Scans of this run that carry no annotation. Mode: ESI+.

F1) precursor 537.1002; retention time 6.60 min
| m/z | rel. int. |
|---|---|
| 339.0994 | 4 |
| 290.0742 | 21 |
| 289.0681 | 100 |
| 287.0514 | 6 |
| 189.0644 | 6 |
| 178.0583 | 4 |
| 177.0557 | 15 |
| 153.0151 | 19 |
| 137.0762 | 4 |
| 127.0353 | 6 |
| 109.1473 | 4 |
| 109.0260 | 6 |
| 105.0259 | 6 |

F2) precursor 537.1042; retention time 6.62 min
| m/z | rel. int. |
|---|---|
| 328.1309 | 3 |
| 290.0746 | 21 |
| 289.0705 | 100 |
| 287.0434 | 4 |
| 178.0556 | 3 |
| 177.0535 | 18 |
| 163.0435 | 3 |
| 153.0217 | 9 |
| 137.0569 | 4 |
| 127.0348 | 3 |
| 87.0168 | 3 |

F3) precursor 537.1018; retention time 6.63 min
| m/z | rel. int. |
|---|---|
| 429.0385 | 3 |
| 339.0946 | 3 |
| 291.0634 | 4 |
| 290.0731 | 26 |
| 289.0712 | 100 |
| 287.0521 | 5 |
| 261.1047 | 3 |
| 177.0534 | 17 |
| 174.1489 | 4 |
| 163.1614 | 3 |
| 159.0311 | 5 |
| 153.0195 | 13 |
| 146.0490 | 3 |
| 137.0553 | 5 |
| 127.0364 | 8 |
| 119.0791 | 4 |
| 85.0214 | 4 |

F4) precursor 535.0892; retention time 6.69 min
| m/z | rel. int. |
|---|---|
| 449.1087 | 5 |
| 376.2435 | 4 |
| 325.1048 | 4 |
| 290.0807 | 7 |
| 289.1701 | 4 |
| 289.0701 | 100 |
| 288.0671 | 19 |
| 287.0564 | 99 |
| 257.0531 | 4 |
| 177.0584 | 14 |
| 167.0373 | 4 |
| 153.0203 | 17 |
| 127.0417 | 8 |
| 85.0274 | 5 |

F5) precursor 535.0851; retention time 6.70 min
| m/z | rel. int. |
|---|---|
| 361.1961 | 3 |
| 290.1266 | 3 |
| 290.0714 | 3 |
| 289.0719 | 42 |
| 288.0634 | 11 |
| 287.0534 | 100 |
| 207.0607 | 3 |
| 177.0581 | 5 |
| 153.0162 | 12 |
| 85.0310 | 3 |

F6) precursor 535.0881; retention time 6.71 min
| m/z | rel. int. |
|---|---|
| 449.1232 | 2 |
| 358.2140 | 3 |
| 290.0688 | 4 |
| 289.0701 | 33 |
| 288.0550 | 19 |
| 287.0569 | 100 |
| 285.0398 | 3 |
| 190.0910 | 3 |
| 177.0515 | 3 |
| 153.0184 | 7 |
| 87.0129 | 3 |

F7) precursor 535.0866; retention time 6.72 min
| m/z | rel. int. |
|---|---|
| 449.1053 | 2 |
| 425.4993 | 2 |
| 374.1449 | 2 |
| 290.0923 | 3 |
| 289.0660 | 19 |
| 288.0581 | 17 |
| 287.0566 | 100 |
| 177.0549 | 2 |
| 171.0371 | 2 |
| 153.0147 | 2 |

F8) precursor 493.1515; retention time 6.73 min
| m/z | rel. int. |
|---|---|
| 340.1627 | 7 |
| 340.1132 | 14 |
| 339.1041 | 27 |
| 334.0955 | 5 |
| 333.1014 | 22 |
| 317.0564 | 4 |
| 215.1423 | 5 |
| 207.0684 | 8 |
| 181.0466 | 6 |
| 179.0390 | 7 |
| 178.0562 | 10 |
| 177.0546 | 100 |
| 171.1331 | 6 |
| 163.0571 | 5 |
| 145.0304 | 9 |

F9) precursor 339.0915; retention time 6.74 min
| m/z | rel. int. |
|---|---|
| 195.0669 | 3 |
| 179.0572 | 5 |
| 178.0606 | 26 |
| 177.0569 | 100 |
| 163.1125 | 3 |
| 149.0506 | 4 |
| 146.0396 | 3 |
| 145.0288 | 40 |
| 117.0333 | 5 |
| 111.0956 | 3 |
| 99.0416 | 3 |
| 97.0315 | 5 |
| 85.0262 | 5 |
| 83.0851 | 3 |

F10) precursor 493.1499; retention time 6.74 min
| m/z | rel. int. |
|---|---|
| 340.1161 | 6 |
| 339.1115 | 16 |
| 333.1018 | 21 |
| 207.0598 | 6 |
| 181.0480 | 7 |
| 178.0584 | 16 |
| 177.0541 | 100 |
| 169.1255 | 6 |
| 153.0152 | 5 |
| 147.0448 | 5 |
| 145.0253 | 7 |
| 124.1296 | 6 |

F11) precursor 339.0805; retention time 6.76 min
| m/z | rel. int. |
|---|---|
| 178.0914 | 7 |
| 178.0574 | 12 |
| 177.0545 | 100 |
| 149.0584 | 5 |
| 147.0498 | 4 |
| 145.0292 | 33 |
| 135.1170 | 4 |
| 117.0320 | 6 |
| 109.0287 | 4 |
| 97.0283 | 8 |
| 85.0261 | 3 |
| 83.0815 | 4 |
| 69.0344 | 3 |

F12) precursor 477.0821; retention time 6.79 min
| m/z | rel. int. |
|---|---|
| 317.0798 | 5 |
| 302.0790 | 13 |
| 301.0735 | 100 |
| 177.0610 | 7 |
| 163.0389 | 11 |
| 149.0601 | 5 |
| 105.0328 | 14 |

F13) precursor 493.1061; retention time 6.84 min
| m/z | rel. int. |
|---|---|
| 332.0870 | 21 |
| 331.1900 | 6 |
| 331.0825 | 100 |
| 177.0551 | 11 |
| 169.1162 | 5 |

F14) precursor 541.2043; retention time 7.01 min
| m/z | rel. int. |
|---|---|
| 312.1485 | 7 |
| 311.1467 | 38 |
| 293.1401 | 28 |
| 195.0628 | 18 |
| 177.0557 | 19 |
| 167.1072 | 54 |
| 149.0978 | 45 |
| 149.0597 | 10 |
| 145.0590 | 11 |
| 139.1130 | 9 |
| 128.0446 | 11 |
| 123.1142 | 12 |
| 122.1049 | 13 |
| 121.1017 | 100 |
| 119.0828 | 12 |
| 107.0844 | 17 |
| 93.0717 | 22 |
| 81.0317 | 8 |

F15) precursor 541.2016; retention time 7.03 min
| m/z | rel. int. |
|---|---|
| 312.1475 | 6 |
| 311.1510 | 53 |
| 293.1384 | 22 |
| 283.1486 | 7 |
| 195.0630 | 20 |
| 177.0484 | 12 |
| 167.1058 | 54 |
| 149.0950 | 76 |
| 145.0490 | 9 |
| 139.1123 | 10 |
| 133.1160 | 7 |
| 127.0680 | 6 |
| 127.0366 | 13 |
| 122.1006 | 10 |
| 121.1010 | 100 |
| 111.0746 | 6 |
| 107.0850 | 18 |
| 93.0711 | 17 |

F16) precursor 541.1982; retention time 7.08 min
| m/z | rel. int. |
|---|---|
| 329.2086 | 10 |
| 312.1640 | 10 |
| 311.1530 | 43 |
| 293.1609 | 15 |
| 195.0605 | 19 |
| 177.0545 | 16 |
| 167.1086 | 51 |
| 167.0644 | 8 |
| 165.0899 | 8 |
| 149.0962 | 60 |
| 145.0467 | 11 |
| 139.1109 | 9 |
| 127.0354 | 8 |
| 122.1037 | 11 |
| 121.1010 | 100 |
| 119.0851 | 15 |
| 107.0844 | 18 |
| 93.0714 | 11 |

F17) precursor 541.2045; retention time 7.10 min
| m/z | rel. int. |
|---|---|
| 312.1569 | 7 |
| 311.1508 | 35 |
| 293.1424 | 21 |
| 195.0658 | 16 |
| 177.0613 | 28 |
| 168.1165 | 7 |
| 167.1060 | 53 |
| 165.0898 | 7 |
| 149.0956 | 56 |
| 149.0645 | 7 |
| 139.1086 | 9 |
| 123.1166 | 10 |
| 122.1062 | 8 |
| 121.1011 | 100 |
| 119.0863 | 16 |
| 107.0863 | 12 |
| 93.0705 | 29 |
| 79.0513 | 7 |

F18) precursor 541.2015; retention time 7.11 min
| m/z | rel. int. |
|---|---|
| 312.1509 | 11 |
| 311.1462 | 32 |
| 293.1388 | 19 |
| 195.0635 | 13 |
| 191.1092 | 6 |
| 177.0563 | 24 |
| 168.1096 | 7 |
| 167.1062 | 66 |
| 149.0948 | 66 |
| 145.0439 | 8 |
| 139.1193 | 7 |
| 127.0384 | 8 |
| 123.1164 | 5 |
| 122.1049 | 11 |
| 121.1013 | 100 |
| 119.0852 | 18 |
| 107.0843 | 10 |
| 93.0690 | 19 |

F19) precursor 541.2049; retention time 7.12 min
| m/z | rel. int. |
|---|---|
| 311.1477 | 33 |
| 293.1369 | 23 |
| 195.0636 | 12 |
| 185.1185 | 8 |
| 177.0580 | 27 |
| 168.1102 | 8 |
| 167.1072 | 66 |
| 167.0724 | 7 |
| 150.1032 | 7 |
| 150.0589 | 8 |
| 149.0969 | 67 |
| 149.0573 | 18 |
| 139.1125 | 20 |
| 123.1163 | 8 |
| 121.1009 | 100 |
| 119.0854 | 33 |
| 107.0839 | 12 |
| 93.0709 | 26 |

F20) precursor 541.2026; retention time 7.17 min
| m/z | rel. int. |
|---|---|
| 312.1528 | 10 |
| 311.1500 | 29 |
| 293.1382 | 15 |
| 195.0648 | 10 |
| 177.0549 | 38 |
| 168.1094 | 9 |
| 167.1066 | 72 |
| 149.0956 | 79 |
| 149.0600 | 14 |
| 145.0503 | 9 |
| 139.1126 | 19 |
| 121.1014 | 100 |
| 120.0900 | 9 |
| 119.0861 | 27 |
| 107.0854 | 9 |
| 93.0721 | 27 |
| 85.0278 | 10 |
| 75.0452 | 10 |

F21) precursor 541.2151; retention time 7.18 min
| m/z | rel. int. |
|---|---|
| 311.1480 | 32 |
| 293.1379 | 17 |
| 283.1464 | 8 |
| 195.0625 | 12 |
| 177.0563 | 27 |
| 168.1071 | 10 |
| 167.1049 | 85 |
| 150.0989 | 19 |
| 149.0961 | 71 |
| 149.0637 | 15 |
| 139.1141 | 15 |
| 127.0385 | 13 |
| 121.1010 | 100 |
| 119.0876 | 37 |
| 111.0455 | 10 |
| 93.0681 | 39 |
| 85.0300 | 8 |
| 69.0330 | 11 |

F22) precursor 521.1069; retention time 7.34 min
| m/z | rel. int. |
|---|---|
| 409.1818 | 4 |
| 359.1620 | 3 |
| 321.0989 | 4 |
| 286.2104 | 4 |
| 276.0697 | 3 |
| 274.0768 | 19 |
| 273.0754 | 100 |
| 189.1741 | 4 |
| 177.0523 | 6 |
| 165.0898 | 5 |
| 153.0202 | 20 |
| 147.0484 | 3 |
| 127.0419 | 4 |

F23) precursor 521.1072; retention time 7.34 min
| m/z | rel. int. |
|---|---|
| 287.2382 | 2 |
| 275.0865 | 3 |
| 274.0789 | 15 |
| 273.0762 | 100 |
| 177.0548 | 2 |
| 165.0916 | 3 |
| 154.0163 | 5 |
| 153.0807 | 3 |
| 153.0200 | 17 |
| 145.0493 | 2 |
| 127.0415 | 6 |
| 85.0249 | 3 |

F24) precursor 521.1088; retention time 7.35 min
| m/z | rel. int. |
|---|---|
| 361.0887 | 2 |
| 275.0781 | 3 |
| 274.1886 | 2 |
| 274.0754 | 20 |
| 273.0764 | 100 |
| 233.1787 | 3 |
| 165.0894 | 3 |
| 154.0213 | 3 |
| 153.0205 | 23 |
| 151.0657 | 3 |
| 147.0340 | 3 |
| 127.0357 | 3 |
| 85.0261 | 5 |

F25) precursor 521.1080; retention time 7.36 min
| m/z | rel. int. |
|---|---|
| 331.0877 | 4 |
| 275.0828 | 2 |
| 274.0758 | 19 |
| 273.0785 | 100 |
| 219.1785 | 2 |
| 177.0564 | 5 |
| 161.1099 | 2 |
| 153.0172 | 26 |
| 148.1270 | 2 |
| 147.0468 | 3 |
| 145.1756 | 2 |
| 145.0420 | 3 |
| 127.0387 | 3 |
| 111.1184 | 3 |
| 109.0484 | 3 |
| 105.0275 | 3 |

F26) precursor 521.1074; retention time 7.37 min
| m/z | rel. int. |
|---|---|
| 335.0738 | 2 |
| 275.0784 | 5 |
| 274.0787 | 14 |
| 273.0760 | 100 |
| 272.8056 | 2 |
| 171.0747 | 2 |
| 159.0320 | 2 |
| 154.0191 | 2 |
| 153.0178 | 22 |
| 149.1047 | 3 |
| 145.0511 | 2 |
| 127.0406 | 6 |
| 105.0183 | 4 |
| 85.0298 | 4 |

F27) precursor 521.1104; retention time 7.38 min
| m/z | rel. int. |
|---|---|
| 401.0447 | 1 |
| 285.1339 | 2 |
| 275.0865 | 2 |
| 274.0779 | 22 |
| 273.1888 | 2 |
| 273.0751 | 100 |
| 272.0759 | 2 |
| 231.0808 | 2 |
| 219.1191 | 2 |
| 201.1592 | 2 |
| 179.0550 | 1 |
| 178.0522 | 2 |
| 177.0510 | 1 |
| 159.0303 | 2 |
| 153.0183 | 27 |
| 145.0531 | 1 |
| 127.0375 | 3 |
| 81.0757 | 2 |

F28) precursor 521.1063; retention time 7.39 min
| m/z | rel. int. |
|---|---|
| 275.0940 | 3 |
| 274.0774 | 21 |
| 273.1781 | 3 |
| 273.0764 | 100 |
| 261.0678 | 1 |
| 231.0421 | 1 |
| 201.1600 | 1 |
| 177.0427 | 1 |
| 155.0332 | 1 |
| 154.0255 | 2 |
| 153.0184 | 17 |
| 147.0426 | 4 |
| 145.0555 | 1 |
| 127.0410 | 4 |
| 121.0851 | 2 |
| 85.0271 | 3 |

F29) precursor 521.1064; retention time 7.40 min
| m/z | rel. int. |
|---|---|
| 401.0806 | 1 |
| 275.0755 | 2 |
| 274.0813 | 17 |
| 273.1965 | 2 |
| 273.0766 | 100 |
| 220.0606 | 1 |
| 180.0448 | 1 |
| 177.0517 | 3 |
| 171.0203 | 2 |
| 159.0301 | 3 |
| 154.0188 | 1 |
| 153.1122 | 2 |
| 153.0178 | 17 |
| 147.0454 | 2 |
| 127.0396 | 6 |
| 109.0290 | 2 |
| 105.0174 | 2 |
| 85.0301 | 2 |

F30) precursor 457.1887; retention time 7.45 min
| m/z | rel. int. |
|---|---|
| 415.3177 | 6 |
| 209.1457 | 6 |
| 192.1520 | 11 |
| 191.1437 | 82 |
| 173.1326 | 10 |
| 163.1446 | 7 |
| 149.1389 | 14 |
| 148.0514 | 6 |
| 138.1030 | 8 |
| 137.1451 | 8 |
| 137.0979 | 63 |
| 135.0782 | 16 |
| 134.1050 | 13 |
| 133.1015 | 100 |
| 121.1011 | 8 |
| 107.0846 | 13 |
| 105.0312 | 6 |
| 81.0711 | 5 |

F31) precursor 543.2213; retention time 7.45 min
| m/z | rel. int. |
|---|---|
| 332.1818 | 7 |
| 331.1737 | 39 |
| 327.1646 | 5 |
| 323.1429 | 6 |
| 313.1749 | 6 |
| 295.1531 | 9 |
| 195.0658 | 11 |
| 187.1315 | 10 |
| 177.0557 | 18 |
| 170.1249 | 15 |
| 169.1227 | 100 |
| 167.0735 | 9 |
| 151.1065 | 6 |
| 149.0618 | 8 |
| 141.1300 | 5 |
| 127.0365 | 11 |
| 123.1179 | 28 |
| 81.0753 | 5 |

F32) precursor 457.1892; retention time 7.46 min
| m/z | rel. int. |
|---|---|
| 209.1647 | 7 |
| 192.1439 | 12 |
| 191.1459 | 66 |
| 173.1315 | 11 |
| 151.1091 | 4 |
| 149.1318 | 17 |
| 147.1117 | 8 |
| 147.0429 | 5 |
| 137.0951 | 79 |
| 135.0810 | 9 |
| 134.1038 | 14 |
| 133.1502 | 6 |
| 133.1018 | 100 |
| 127.0363 | 8 |
| 109.1020 | 5 |
| 107.0789 | 8 |
| 87.0062 | 4 |
| 85.0251 | 8 |

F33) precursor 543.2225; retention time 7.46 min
| m/z | rel. int. |
|---|---|
| 332.1882 | 10 |
| 331.1701 | 27 |
| 323.1279 | 6 |
| 313.1669 | 5 |
| 311.1552 | 4 |
| 295.1649 | 7 |
| 291.1004 | 8 |
| 277.1384 | 4 |
| 187.1331 | 6 |
| 177.0548 | 14 |
| 170.1230 | 9 |
| 169.1229 | 100 |
| 151.1151 | 6 |
| 150.0723 | 5 |
| 149.0670 | 6 |
| 127.0379 | 4 |
| 123.1177 | 34 |
| 81.0709 | 9 |

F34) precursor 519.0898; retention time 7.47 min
| m/z | rel. int. |
|---|---|
| 339.1091 | 3 |
| 331.0770 | 4 |
| 273.0758 | 48 |
| 272.0664 | 16 |
| 271.0612 | 100 |
| 207.0631 | 11 |
| 177.0577 | 6 |
| 171.2092 | 4 |
| 163.0404 | 3 |
| 153.0175 | 5 |

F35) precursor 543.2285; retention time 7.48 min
| m/z | rel. int. |
|---|---|
| 332.1715 | 7 |
| 331.1786 | 36 |
| 323.1329 | 7 |
| 313.1629 | 10 |
| 295.1478 | 9 |
| 291.1025 | 16 |
| 277.1409 | 6 |
| 195.0896 | 5 |
| 187.1323 | 10 |
| 177.0587 | 13 |
| 170.1257 | 9 |
| 169.1228 | 100 |
| 151.1159 | 8 |
| 149.0612 | 7 |
| 137.0608 | 5 |
| 127.0412 | 19 |
| 123.1182 | 28 |
| 81.0704 | 11 |

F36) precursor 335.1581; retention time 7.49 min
| m/z | rel. int. |
|---|---|
| 206.1259 | 4 |
| 190.0828 | 3 |
| 189.0704 | 7 |
| 188.0721 | 53 |
| 170.0615 | 3 |
| 149.1147 | 9 |
| 148.1127 | 100 |
| 146.0613 | 30 |
| 144.0786 | 6 |
| 118.0800 | 3 |

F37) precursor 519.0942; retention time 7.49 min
| m/z | rel. int. |
|---|---|
| 274.0889 | 4 |
| 273.0769 | 17 |
| 272.0597 | 25 |
| 271.0604 | 100 |
| 207.0638 | 3 |
| 187.0708 | 4 |
| 177.0595 | 8 |
| 153.0153 | 3 |
| 81.0735 | 3 |

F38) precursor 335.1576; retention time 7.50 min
| m/z | rel. int. |
|---|---|
| 207.1285 | 1 |
| 206.1158 | 7 |
| 189.0730 | 4 |
| 188.0723 | 43 |
| 170.0591 | 3 |
| 160.0768 | 2 |
| 149.1137 | 8 |
| 148.1131 | 100 |
| 147.0647 | 4 |
| 146.0608 | 32 |
| 144.0811 | 9 |
| 142.0650 | 1 |
| 133.0876 | 1 |
| 122.0369 | 2 |
| 118.0660 | 3 |

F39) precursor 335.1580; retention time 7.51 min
| m/z | rel. int. |
|---|---|
| 206.1182 | 8 |
| 189.0784 | 6 |
| 188.0704 | 56 |
| 174.1507 | 1 |
| 170.0618 | 4 |
| 160.0750 | 2 |
| 149.1167 | 17 |
| 148.1125 | 100 |
| 147.0685 | 3 |
| 146.0609 | 39 |
| 145.0839 | 3 |
| 144.0824 | 8 |
| 144.0444 | 2 |
| 142.0645 | 2 |
| 132.0782 | 2 |
| 118.0688 | 3 |
| 91.0180 | 1 |
| 67.0588 | 1 |

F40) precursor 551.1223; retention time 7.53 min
| m/z | rel. int. |
|---|---|
| 339.1034 | 8 |
| 326.1865 | 5 |
| 309.0966 | 6 |
| 305.0878 | 10 |
| 304.0925 | 23 |
| 303.2494 | 11 |
| 303.0885 | 100 |
| 287.2156 | 8 |
| 285.0777 | 6 |
| 251.2270 | 5 |
| 195.0550 | 6 |
| 177.0528 | 37 |
| 167.0980 | 6 |
| 163.0416 | 7 |
| 153.0168 | 36 |
| 127.0271 | 5 |
| 81.0437 | 6 |

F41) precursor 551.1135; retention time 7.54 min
| m/z | rel. int. |
|---|---|
| 478.9670 | 3 |
| 340.1098 | 3 |
| 339.1214 | 3 |
| 321.1054 | 3 |
| 304.0915 | 21 |
| 303.0880 | 100 |
| 233.2479 | 3 |
| 209.1792 | 3 |
| 179.0376 | 4 |
| 177.0579 | 20 |
| 154.0201 | 4 |
| 153.0185 | 28 |
| 145.0508 | 3 |
| 127.0385 | 5 |
| 73.0260 | 3 |

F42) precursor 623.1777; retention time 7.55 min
| m/z | rel. int. |
|---|---|
| 587.1620 | 4 |
| 426.3235 | 4 |
| 412.1843 | 5 |
| 412.1313 | 7 |
| 411.1328 | 22 |
| 393.1127 | 6 |
| 303.0898 | 4 |
| 301.2212 | 5 |
| 267.0931 | 18 |
| 251.0802 | 4 |
| 250.0952 | 11 |
| 249.0795 | 100 |
| 195.0624 | 13 |
| 169.1205 | 5 |
| 167.0678 | 5 |

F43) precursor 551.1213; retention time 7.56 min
| m/z | rel. int. |
|---|---|
| 304.1427 | 5 |
| 304.0901 | 17 |
| 303.0870 | 100 |
| 287.2274 | 6 |
| 231.0453 | 2 |
| 177.0538 | 13 |
| 153.0198 | 19 |
| 128.0420 | 2 |
| 127.0378 | 5 |
| 85.0288 | 3 |

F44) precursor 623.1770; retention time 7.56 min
| m/z | rel. int. |
|---|---|
| 413.1427 | 6 |
| 412.1366 | 18 |
| 411.1323 | 51 |
| 394.1282 | 9 |
| 393.1284 | 15 |
| 331.1715 | 8 |
| 267.0885 | 25 |
| 251.0759 | 8 |
| 250.0826 | 16 |
| 249.0786 | 100 |
| 195.0652 | 13 |
| 177.0543 | 12 |
| 169.1257 | 7 |
| 163.0600 | 5 |
| 149.0591 | 7 |
| 123.1164 | 5 |

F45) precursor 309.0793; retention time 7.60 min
| m/z | rel. int. |
|---|---|
| 291.0736 | 4 |
| 148.0458 | 13 |
| 147.0445 | 100 |
| 119.0481 | 19 |
| 109.0339 | 10 |
| 92.0565 | 4 |
| 91.0539 | 5 |
| 85.0265 | 6 |
| 81.0292 | 10 |

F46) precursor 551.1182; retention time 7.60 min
| m/z | rel. int. |
|---|---|
| 345.1175 | 2 |
| 313.0550 | 2 |
| 305.0961 | 4 |
| 304.0849 | 19 |
| 303.0898 | 100 |
| 302.0809 | 8 |
| 301.0718 | 24 |
| 287.2223 | 3 |
| 193.0849 | 4 |
| 179.0364 | 3 |
| 177.0559 | 9 |
| 159.0300 | 3 |
| 154.0198 | 2 |
| 153.0167 | 39 |
| 147.0455 | 6 |
| 109.0319 | 2 |

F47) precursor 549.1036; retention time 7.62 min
| m/z | rel. int. |
|---|---|
| 463.1317 | 3 |
| 304.1537 | 2 |
| 304.0867 | 6 |
| 303.0881 | 52 |
| 302.1373 | 3 |
| 302.0788 | 11 |
| 301.0698 | 100 |
| 195.0501 | 2 |
| 177.0497 | 7 |
| 154.0335 | 2 |
| 153.0202 | 10 |
| 151.0862 | 3 |
| 127.0398 | 5 |
| 109.0341 | 2 |

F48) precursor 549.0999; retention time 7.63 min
| m/z | rel. int. |
|---|---|
| 401.0808 | 2 |
| 304.0945 | 5 |
| 303.0873 | 41 |
| 302.0723 | 19 |
| 301.0720 | 100 |
| 177.0500 | 4 |
| 153.0187 | 10 |

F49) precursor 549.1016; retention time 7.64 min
| m/z | rel. int. |
|---|---|
| 463.1281 | 4 |
| 389.1182 | 2 |
| 323.1245 | 2 |
| 303.0840 | 22 |
| 302.0753 | 12 |
| 301.0727 | 100 |
| 232.9096 | 2 |
| 195.0301 | 1 |
| 179.0658 | 1 |
| 177.0565 | 2 |
| 153.0199 | 7 |
| 125.0776 | 1 |

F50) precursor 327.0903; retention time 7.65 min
| m/z | rel. int. |
|---|---|
| 291.0814 | 5 |
| 165.0564 | 7 |
| 163.0390 | 8 |
| 149.0965 | 5 |
| 148.0446 | 19 |
| 147.1125 | 6 |
| 147.0454 | 100 |
| 121.1026 | 5 |
| 119.0510 | 7 |
| 109.0287 | 18 |
| 89.0793 | 5 |
| 85.0276 | 5 |
| 81.0351 | 10 |

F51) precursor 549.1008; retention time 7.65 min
| m/z | rel. int. |
|---|---|
| 531.0961 | 2 |
| 463.1262 | 2 |
| 376.0405 | 1 |
| 304.0786 | 3 |
| 303.0876 | 13 |
| 302.0760 | 20 |
| 301.0720 | 100 |
| 249.1391 | 2 |
| 196.0665 | 1 |
| 177.0581 | 3 |
| 171.1274 | 2 |
| 153.0133 | 5 |
| 151.0433 | 2 |
| 73.0236 | 1 |

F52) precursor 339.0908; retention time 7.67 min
| m/z | rel. int. |
|---|---|
| 251.1157 | 6 |
| 178.0576 | 18 |
| 177.0533 | 100 |
| 149.0607 | 7 |
| 146.0325 | 5 |
| 145.0279 | 57 |
| 101.0332 | 5 |
| 81.0398 | 4 |

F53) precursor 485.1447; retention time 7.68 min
| m/z | rel. int. |
|---|---|
| 339.1020 | 14 |
| 205.0544 | 5 |
| 178.0635 | 8 |
| 177.0560 | 100 |
| 147.0655 | 6 |
| 137.0585 | 6 |
| 130.0675 | 7 |
| 129.0553 | 13 |
| 97.0243 | 8 |
| 85.0281 | 33 |
| 71.0507 | 20 |

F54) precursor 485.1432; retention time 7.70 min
| m/z | rel. int. |
|---|---|
| 340.1285 | 6 |
| 339.1054 | 17 |
| 321.0863 | 6 |
| 287.0872 | 5 |
| 227.0612 | 8 |
| 219.0839 | 9 |
| 195.0610 | 6 |
| 179.0674 | 8 |
| 178.0621 | 15 |
| 177.0548 | 100 |
| 150.0775 | 8 |
| 147.0661 | 10 |
| 137.0562 | 10 |
| 129.0567 | 23 |
| 127.0348 | 6 |
| 86.0578 | 7 |
| 85.0291 | 45 |
| 71.0501 | 40 |

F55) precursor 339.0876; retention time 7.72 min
| m/z | rel. int. |
|---|---|
| 178.0569 | 14 |
| 177.0556 | 100 |
| 149.0613 | 5 |
| 146.0597 | 4 |
| 146.0312 | 6 |
| 145.0310 | 26 |
| 117.0332 | 11 |
| 99.0408 | 4 |
| 97.0260 | 10 |
| 85.0284 | 3 |
| 81.0347 | 5 |

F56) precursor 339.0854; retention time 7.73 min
| m/z | rel. int. |
|---|---|
| 178.0604 | 12 |
| 177.0556 | 100 |
| 145.0303 | 31 |
| 127.0755 | 4 |
| 117.0302 | 8 |
| 99.0438 | 5 |
| 97.0288 | 7 |
| 81.0331 | 6 |

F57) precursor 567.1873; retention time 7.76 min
| m/z | rel. int. |
|---|---|
| 340.1172 | 3 |
| 339.1090 | 17 |
| 322.0861 | 1 |
| 321.1031 | 5 |
| 317.0759 | 2 |
| 212.1005 | 2 |
| 211.0974 | 1 |
| 195.0710 | 4 |
| 194.0889 | 6 |
| 193.0865 | 43 |
| 180.0731 | 1 |
| 179.0680 | 5 |
| 178.0600 | 12 |
| 177.0548 | 100 |
| 161.0591 | 4 |
| 145.0302 | 5 |
| 133.0633 | 1 |
| 117.0322 | 2 |

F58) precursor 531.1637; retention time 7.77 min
| m/z | rel. int. |
|---|---|
| 514.1715 | 8 |
| 513.1852 | 9 |
| 481.1565 | 7 |
| 352.1316 | 26 |
| 351.2247 | 7 |
| 351.1234 | 100 |
| 323.1313 | 11 |
| 319.1101 | 6 |
| 309.1176 | 5 |
| 292.1050 | 11 |
| 291.1026 | 50 |
| 281.1174 | 6 |
| 264.1178 | 12 |
| 263.1087 | 13 |
| 177.0619 | 7 |
| 147.0458 | 9 |
| 137.0591 | 11 |
| 133.0632 | 6 |

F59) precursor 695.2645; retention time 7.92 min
| m/z | rel. int. |
|---|---|
| 677.2295 | 5 |
| 497.2304 | 6 |
| 365.1872 | 6 |
| 339.1079 | 5 |
| 309.0998 | 42 |
| 292.0883 | 11 |
| 291.0876 | 99 |
| 273.0713 | 6 |
| 245.0842 | 10 |
| 207.1357 | 20 |
| 178.0583 | 9 |
| 177.0552 | 70 |
| 168.0294 | 6 |
| 167.0851 | 7 |
| 167.0343 | 100 |
| 97.0290 | 24 |

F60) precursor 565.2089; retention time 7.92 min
| m/z | rel. int. |
|---|---|
| 340.1248 | 9 |
| 339.1125 | 26 |
| 321.1167 | 9 |
| 249.0757 | 5 |
| 235.1001 | 6 |
| 193.0842 | 8 |
| 178.0575 | 21 |
| 177.0570 | 100 |
| 145.0275 | 9 |
| 127.0431 | 6 |

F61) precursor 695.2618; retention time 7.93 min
| m/z | rel. int. |
|---|---|
| 387.1909 | 4 |
| 339.1173 | 5 |
| 310.1017 | 9 |
| 309.0991 | 38 |
| 292.0843 | 13 |
| 291.0864 | 93 |
| 273.0703 | 9 |
| 245.0835 | 7 |
| 207.1809 | 5 |
| 207.1358 | 35 |
| 189.1281 | 5 |
| 189.0901 | 5 |
| 178.0580 | 14 |
| 177.0548 | 92 |
| 169.0418 | 4 |
| 168.0386 | 9 |
| 167.0326 | 100 |
| 97.0279 | 21 |

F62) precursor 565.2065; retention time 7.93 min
| m/z | rel. int. |
|---|---|
| 552.0943 | 7 |
| 340.1322 | 6 |
| 339.1091 | 23 |
| 321.1136 | 8 |
| 321.0825 | 8 |
| 178.0591 | 10 |
| 177.0551 | 100 |
| 167.0281 | 5 |
| 150.0783 | 6 |
| 145.0327 | 7 |
| 109.0255 | 5 |

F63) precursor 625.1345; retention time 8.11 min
| m/z | rel. int. |
|---|---|
| 446.2583 | 5 |
| 339.1149 | 8 |
| 321.0990 | 6 |
| 288.0539 | 14 |
| 287.0555 | 100 |
| 178.0938 | 8 |
| 177.0550 | 58 |
| 147.0464 | 7 |

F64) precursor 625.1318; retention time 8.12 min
| m/z | rel. int. |
|---|---|
| 343.2356 | 3 |
| 339.1208 | 7 |
| 321.1008 | 4 |
| 317.0678 | 3 |
| 288.0569 | 23 |
| 287.0551 | 100 |
| 207.0646 | 4 |
| 178.0865 | 7 |
| 177.0545 | 57 |
| 163.0417 | 4 |
| 147.0397 | 6 |

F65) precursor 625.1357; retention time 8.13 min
| m/z | rel. int. |
|---|---|
| 625.1423 | 4 |
| 601.5583 | 3 |
| 340.2404 | 3 |
| 339.1028 | 8 |
| 323.1383 | 3 |
| 288.0613 | 13 |
| 287.0553 | 100 |
| 181.0523 | 3 |
| 178.0641 | 4 |
| 177.0569 | 49 |
| 147.0457 | 5 |
| 145.0259 | 3 |

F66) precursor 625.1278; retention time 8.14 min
| m/z | rel. int. |
|---|---|
| 353.2525 | 2 |
| 339.1169 | 6 |
| 325.0868 | 2 |
| 321.1003 | 4 |
| 289.0626 | 3 |
| 288.0595 | 17 |
| 287.1947 | 3 |
| 287.0565 | 100 |
| 178.0544 | 6 |
| 177.0557 | 60 |
| 147.0438 | 2 |

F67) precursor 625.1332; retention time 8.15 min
| m/z | rel. int. |
|---|---|
| 340.1028 | 2 |
| 339.1111 | 3 |
| 321.0933 | 6 |
| 289.0644 | 6 |
| 288.0588 | 15 |
| 287.0555 | 100 |
| 207.1038 | 2 |
| 207.0638 | 6 |
| 178.0616 | 6 |
| 177.0547 | 49 |
| 163.0441 | 2 |

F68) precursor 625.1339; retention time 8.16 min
| m/z | rel. int. |
|---|---|
| 555.3901 | 2 |
| 339.1528 | 4 |
| 339.1001 | 8 |
| 322.1012 | 2 |
| 321.1012 | 4 |
| 317.0688 | 2 |
| 299.3215 | 2 |
| 289.0649 | 2 |
| 288.0662 | 10 |
| 287.0561 | 100 |
| 207.0663 | 3 |
| 195.0597 | 3 |
| 178.0630 | 7 |
| 177.1303 | 3 |
| 177.0545 | 40 |
| 163.0777 | 2 |
| 163.0377 | 3 |
| 145.0283 | 2 |

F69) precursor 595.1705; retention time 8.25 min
| m/z | rel. int. |
|---|---|
| 345.0964 | 4 |
| 340.1251 | 5 |
| 339.1034 | 14 |
| 321.1032 | 3 |
| 309.1005 | 2 |
| 291.0879 | 5 |
| 288.1244 | 2 |
| 288.0539 | 8 |
| 287.0565 | 60 |
| 187.0779 | 2 |
| 179.0713 | 10 |
| 178.0600 | 11 |
| 177.0556 | 100 |
| 169.1203 | 2 |
| 163.0409 | 2 |
| 148.0527 | 4 |
| 147.0442 | 23 |
| 145.0291 | 5 |

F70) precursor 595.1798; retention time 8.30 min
| m/z | rel. int. |
|---|---|
| 340.1058 | 6 |
| 339.1118 | 21 |
| 321.1477 | 3 |
| 321.0960 | 7 |
| 309.1271 | 3 |
| 291.0945 | 4 |
| 288.0648 | 4 |
| 287.0534 | 16 |
| 239.0905 | 4 |
| 180.0904 | 3 |
| 179.1130 | 4 |
| 179.0714 | 11 |
| 178.0575 | 15 |
| 177.0558 | 100 |
| 167.0397 | 6 |
| 147.0423 | 16 |
| 145.0326 | 4 |
| 97.0269 | 3 |

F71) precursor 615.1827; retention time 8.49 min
| m/z | rel. int. |
|---|---|
| 598.2021 | 10 |
| 597.2028 | 11 |
| 351.1435 | 4 |
| 288.0653 | 16 |
| 287.0589 | 100 |
| 161.0611 | 4 |
| 149.0971 | 12 |

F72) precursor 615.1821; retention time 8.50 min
| m/z | rel. int. |
|---|---|
| 598.2007 | 10 |
| 597.1935 | 16 |
| 311.1580 | 5 |
| 288.0576 | 22 |
| 287.1932 | 4 |
| 287.0548 | 100 |
| 177.0866 | 4 |
| 149.0921 | 15 |

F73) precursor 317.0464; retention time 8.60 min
| m/z | rel. int. |
|---|---|
| 303.0462 | 18 |
| 302.1790 | 5 |
| 302.0430 | 100 |
| 99.0443 | 5 |

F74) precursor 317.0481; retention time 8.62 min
| m/z | rel. int. |
|---|---|
| 303.0442 | 12 |
| 302.0427 | 100 |
| 301.0410 | 4 |
| 287.0788 | 2 |
| 274.0855 | 6 |
| 229.0479 | 3 |

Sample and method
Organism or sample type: Eremophila deserti
Mass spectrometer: micrOTOF-Q II
Preparation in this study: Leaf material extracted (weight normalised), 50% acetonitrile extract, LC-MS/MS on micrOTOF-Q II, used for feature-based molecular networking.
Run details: setting: widespread; material: leaf extract; phylogenetic clade: ag
Project: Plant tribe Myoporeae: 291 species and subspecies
